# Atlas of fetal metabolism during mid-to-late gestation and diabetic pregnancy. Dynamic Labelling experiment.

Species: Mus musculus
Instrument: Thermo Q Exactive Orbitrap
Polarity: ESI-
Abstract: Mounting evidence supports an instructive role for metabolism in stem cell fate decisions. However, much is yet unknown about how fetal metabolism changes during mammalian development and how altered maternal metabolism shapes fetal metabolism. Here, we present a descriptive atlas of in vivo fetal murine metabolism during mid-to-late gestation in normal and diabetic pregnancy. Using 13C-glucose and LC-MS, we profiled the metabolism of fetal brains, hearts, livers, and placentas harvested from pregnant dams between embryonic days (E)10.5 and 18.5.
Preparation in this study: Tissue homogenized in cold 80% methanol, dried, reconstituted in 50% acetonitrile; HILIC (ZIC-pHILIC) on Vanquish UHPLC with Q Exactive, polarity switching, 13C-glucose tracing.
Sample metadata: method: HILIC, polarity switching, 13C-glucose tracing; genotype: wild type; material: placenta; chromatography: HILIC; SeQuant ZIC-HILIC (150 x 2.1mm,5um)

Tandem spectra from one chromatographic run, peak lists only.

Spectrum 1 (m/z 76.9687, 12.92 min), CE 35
BEGIN PEAKS
59.9658/1
76.9687/100
END PEAKS

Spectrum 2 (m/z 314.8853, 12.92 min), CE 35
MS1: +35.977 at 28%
BEGIN PEAKS
269.0803/5
274.8933/10
296.8746/92
314.8850/100
END PEAKS

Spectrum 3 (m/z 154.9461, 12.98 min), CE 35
BEGIN PEAKS
76.9687/1
136.9355/1
154.9462/100
END PEAKS

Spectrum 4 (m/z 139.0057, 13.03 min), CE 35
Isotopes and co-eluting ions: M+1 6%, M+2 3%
BEGIN PEAKS
73.0281/60
74.9490/8
78.9577/100
102.0940/9
END PEAKS

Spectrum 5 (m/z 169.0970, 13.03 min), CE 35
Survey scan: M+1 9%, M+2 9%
BEGIN PEAKS
68.0128/3
71.0124/8
125.0957/6
142.1403/3
169.0971/100
END PEAKS

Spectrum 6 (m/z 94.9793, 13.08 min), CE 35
BEGIN PEAKS
76.9686/100
94.9792/54
END PEAKS

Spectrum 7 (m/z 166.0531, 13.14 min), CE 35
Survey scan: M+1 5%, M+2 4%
BEGIN PEAKS
79.9559/38
80.9638/3
166.0531/100
END PEAKS

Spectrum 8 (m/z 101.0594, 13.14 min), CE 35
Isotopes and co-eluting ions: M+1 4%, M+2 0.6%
BEGIN PEAKS
56.9944/4
57.9830/1
60.9919/2
101.0594/100
END PEAKS

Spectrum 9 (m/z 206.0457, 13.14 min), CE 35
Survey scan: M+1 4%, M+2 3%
BEGIN PEAKS
79.9560/6
166.0532/100
END PEAKS

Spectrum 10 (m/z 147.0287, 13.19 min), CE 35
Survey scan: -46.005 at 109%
BEGIN PEAKS
59.0766/21
85.0283/26
87.0074/79
129.0184/56
147.0280/100
END PEAKS

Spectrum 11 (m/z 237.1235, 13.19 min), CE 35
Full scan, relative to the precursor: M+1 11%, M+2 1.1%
BEGIN PEAKS
62.9881/2
77.0083/2
78.9575/5
96.9130/2
102.0532/2
136.8659/2
193.1178/3
193.1335/17
218.9099/6
237.1239/100
END PEAKS

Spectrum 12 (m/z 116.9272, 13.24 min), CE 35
BEGIN PEAKS
60.9917/1
73.0281/5
99.0074/1
99.9244/20
116.9272/100
END PEAKS

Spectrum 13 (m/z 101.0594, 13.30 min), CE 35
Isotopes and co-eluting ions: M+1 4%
BEGIN PEAKS
57.3133/75
77.1404/86
91.1828/85
91.1877/100
97.3129/87
END PEAKS

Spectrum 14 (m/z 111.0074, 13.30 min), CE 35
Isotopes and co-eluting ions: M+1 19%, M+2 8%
BEGIN PEAKS
66.0260/5
68.9943/100
76.9686/11
85.0282/7
94.9792/12
END PEAKS

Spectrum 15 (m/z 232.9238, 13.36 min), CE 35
BEGIN PEAKS
214.9122/100
232.9238/68
END PEAKS

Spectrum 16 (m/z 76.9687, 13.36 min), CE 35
BEGIN PEAKS
59.9659/1
76.9687/100
END PEAKS

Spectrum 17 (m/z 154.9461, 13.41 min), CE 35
BEGIN PEAKS
76.9688/1
136.9353/1
154.9461/100
END PEAKS

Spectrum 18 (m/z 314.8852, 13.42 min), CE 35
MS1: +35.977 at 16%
BEGIN PEAKS
50.0086/3
56.8932/3
61.9868/4
93.1107/4
214.0784/4
274.8936/9
278.8773/5
296.8747/82
314.8856/100
END PEAKS

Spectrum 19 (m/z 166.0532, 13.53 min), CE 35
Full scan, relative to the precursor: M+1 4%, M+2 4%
BEGIN PEAKS
79.9559/34
80.9638/3
166.0531/100
END PEAKS

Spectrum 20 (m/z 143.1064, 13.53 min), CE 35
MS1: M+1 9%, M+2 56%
BEGIN PEAKS
59.0292/2
61.9752/2
64.0922/2
64.9554/2
67.9078/2
99.0439/8
99.0803/4
143.1064/100
END PEAKS

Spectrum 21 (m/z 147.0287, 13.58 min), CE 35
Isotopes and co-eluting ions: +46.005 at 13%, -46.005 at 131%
BEGIN PEAKS
59.0122/22
85.0280/49
87.0073/73
118.9434/24
129.0181/40
147.0276/100
END PEAKS

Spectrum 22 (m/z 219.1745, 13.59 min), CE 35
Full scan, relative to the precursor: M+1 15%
BEGIN PEAKS
67.9275/1
76.0168/1
78.9576/2
81.0616/1
99.1214/1
101.9289/1
219.1746/100
END PEAKS

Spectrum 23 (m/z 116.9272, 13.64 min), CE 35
BEGIN PEAKS
60.9916/1
73.0282/5
99.9244/21
116.9272/100
END PEAKS

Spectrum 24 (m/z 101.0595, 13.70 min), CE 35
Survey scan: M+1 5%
BEGIN PEAKS
56.9945/5
60.9916/4
101.0594/100
END PEAKS

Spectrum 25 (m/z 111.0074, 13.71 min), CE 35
BEGIN PEAKS
61.9440/8
68.9944/100
76.9685/9
85.0282/11
94.9790/19
END PEAKS

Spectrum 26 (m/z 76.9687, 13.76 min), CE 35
BEGIN PEAKS
59.9659/1
76.9687/100
END PEAKS

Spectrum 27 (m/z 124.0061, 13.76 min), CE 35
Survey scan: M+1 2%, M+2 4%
BEGIN PEAKS
59.8959/1
79.8712/1
79.9560/47
86.8927/1
107.8717/2
124.0061/100
END PEAKS

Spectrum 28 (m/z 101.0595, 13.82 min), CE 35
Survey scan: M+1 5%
BEGIN PEAKS
67.4179/98
71.9464/78
73.5972/97
75.4388/88
81.2190/87
82.3199/92
92.2612/100
END PEAKS

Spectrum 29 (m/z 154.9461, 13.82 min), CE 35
BEGIN PEAKS
76.9688/1
136.9356/1
154.9462/100
END PEAKS

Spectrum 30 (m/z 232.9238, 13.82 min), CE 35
BEGIN PEAKS
214.9122/100
232.9238/75
END PEAKS

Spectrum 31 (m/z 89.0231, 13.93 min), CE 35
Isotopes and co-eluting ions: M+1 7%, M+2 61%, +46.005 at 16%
BEGIN PEAKS
52.1150/6
57.7454/6
59.1154/5
63.1025/6
65.8601/5
71.7961/5
89.0230/100
END PEAKS

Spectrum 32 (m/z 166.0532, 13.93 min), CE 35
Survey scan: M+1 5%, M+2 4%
BEGIN PEAKS
79.9559/36
80.9638/3
166.0531/100
END PEAKS

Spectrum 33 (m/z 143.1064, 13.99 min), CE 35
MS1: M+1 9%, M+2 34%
BEGIN PEAKS
99.0436/7
101.9838/3
126.9262/3
143.1063/100
END PEAKS

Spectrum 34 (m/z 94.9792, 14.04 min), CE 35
BEGIN PEAKS
76.9687/100
94.9793/59
END PEAKS

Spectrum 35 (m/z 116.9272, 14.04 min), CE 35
BEGIN PEAKS
60.9917/1
71.0491/1
73.0281/10
99.9244/20
116.9272/100
END PEAKS

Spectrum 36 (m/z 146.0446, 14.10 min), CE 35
BEGIN PEAKS
54.0722/58
93.0008/75
102.0546/100
118.0290/70
128.0333/75
END PEAKS

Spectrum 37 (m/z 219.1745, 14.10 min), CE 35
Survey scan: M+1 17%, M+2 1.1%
BEGIN PEAKS
75.1061/1
77.0266/1
78.9576/3
82.0570/1
180.0012/1
219.1746/100
END PEAKS

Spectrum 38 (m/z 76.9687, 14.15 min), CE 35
BEGIN PEAKS
59.9659/1
76.9686/100
END PEAKS

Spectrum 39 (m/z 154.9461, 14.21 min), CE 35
BEGIN PEAKS
76.9688/1
136.9355/1
154.9462/100
END PEAKS

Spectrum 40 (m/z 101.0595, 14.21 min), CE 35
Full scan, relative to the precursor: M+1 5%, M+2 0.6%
BEGIN PEAKS
56.9944/5
60.9917/4
80.9024/1
101.0594/100
END PEAKS

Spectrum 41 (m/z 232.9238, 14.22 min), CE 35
BEGIN PEAKS
214.9119/100
232.9237/69
END PEAKS

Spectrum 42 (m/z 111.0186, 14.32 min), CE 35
BEGIN PEAKS
77.9563/18
83.0490/24
111.0186/100
END PEAKS

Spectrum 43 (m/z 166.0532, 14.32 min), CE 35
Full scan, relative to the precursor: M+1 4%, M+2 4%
BEGIN PEAKS
79.9559/36
80.9637/3
166.0531/100
END PEAKS

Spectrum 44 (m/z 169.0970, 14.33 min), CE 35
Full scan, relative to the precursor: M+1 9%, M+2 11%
BEGIN PEAKS
71.0125/7
125.0959/8
169.0971/100
END PEAKS

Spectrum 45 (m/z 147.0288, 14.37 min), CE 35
BEGIN PEAKS
61.9870/100
87.0073/48
147.0280/75
END PEAKS

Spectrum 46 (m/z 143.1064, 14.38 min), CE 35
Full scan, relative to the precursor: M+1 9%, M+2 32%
BEGIN PEAKS
61.9400/3
76.1106/3
99.0438/7
143.1064/100
END PEAKS

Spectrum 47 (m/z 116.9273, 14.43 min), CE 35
BEGIN PEAKS
60.9916/1
73.0281/7
99.0077/1
99.9244/21
116.9271/100
END PEAKS

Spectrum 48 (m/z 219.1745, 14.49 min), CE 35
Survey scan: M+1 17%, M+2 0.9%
BEGIN PEAKS
110.9018/1
139.9684/1
219.1745/100
END PEAKS

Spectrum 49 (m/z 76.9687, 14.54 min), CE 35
BEGIN PEAKS
59.9659/1
76.9686/100
END PEAKS

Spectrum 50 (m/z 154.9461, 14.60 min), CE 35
BEGIN PEAKS
76.9688/1
136.9353/1
154.9462/100
END PEAKS

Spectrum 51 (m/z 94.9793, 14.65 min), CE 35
BEGIN PEAKS
76.9686/100
94.9792/58
END PEAKS

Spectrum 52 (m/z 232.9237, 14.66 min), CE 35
BEGIN PEAKS
52.0564/2
214.9114/100
232.9235/72
END PEAKS

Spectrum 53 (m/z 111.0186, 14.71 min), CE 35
BEGIN PEAKS
55.9296/22
111.0187/100
END PEAKS

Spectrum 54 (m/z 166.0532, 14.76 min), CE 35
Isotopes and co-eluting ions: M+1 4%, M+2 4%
BEGIN PEAKS
79.9559/35
80.9638/3
166.0531/100
END PEAKS

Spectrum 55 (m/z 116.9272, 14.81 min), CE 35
BEGIN PEAKS
60.9918/2
73.0281/10
99.0073/1
99.9244/22
116.9271/100
END PEAKS

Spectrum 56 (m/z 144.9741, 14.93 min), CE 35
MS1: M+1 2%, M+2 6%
BEGIN PEAKS
56.9944/100
60.9917/19
66.9190/4
80.0104/19
83.0486/5
99.0419/5
99.0804/4
100.9841/20
101.0597/20
END PEAKS

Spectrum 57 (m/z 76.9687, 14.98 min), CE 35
BEGIN PEAKS
59.9660/1
76.9686/100
END PEAKS

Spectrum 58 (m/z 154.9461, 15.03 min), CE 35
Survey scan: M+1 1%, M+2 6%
BEGIN PEAKS
76.9686/1
111.0438/1
136.9349/1
154.9462/100
END PEAKS

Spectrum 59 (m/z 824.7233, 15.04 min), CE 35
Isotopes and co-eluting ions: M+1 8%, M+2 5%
BEGIN PEAKS
218.8501/11
320.1336/13
323.7130/13
326.2613/12
400.8624/12
459.7046/12
485.4739/13
506.8307/26
612.7958/100
718.7601/19
END PEAKS

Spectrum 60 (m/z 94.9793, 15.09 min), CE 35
BEGIN PEAKS
76.9687/100
94.9793/59
END PEAKS
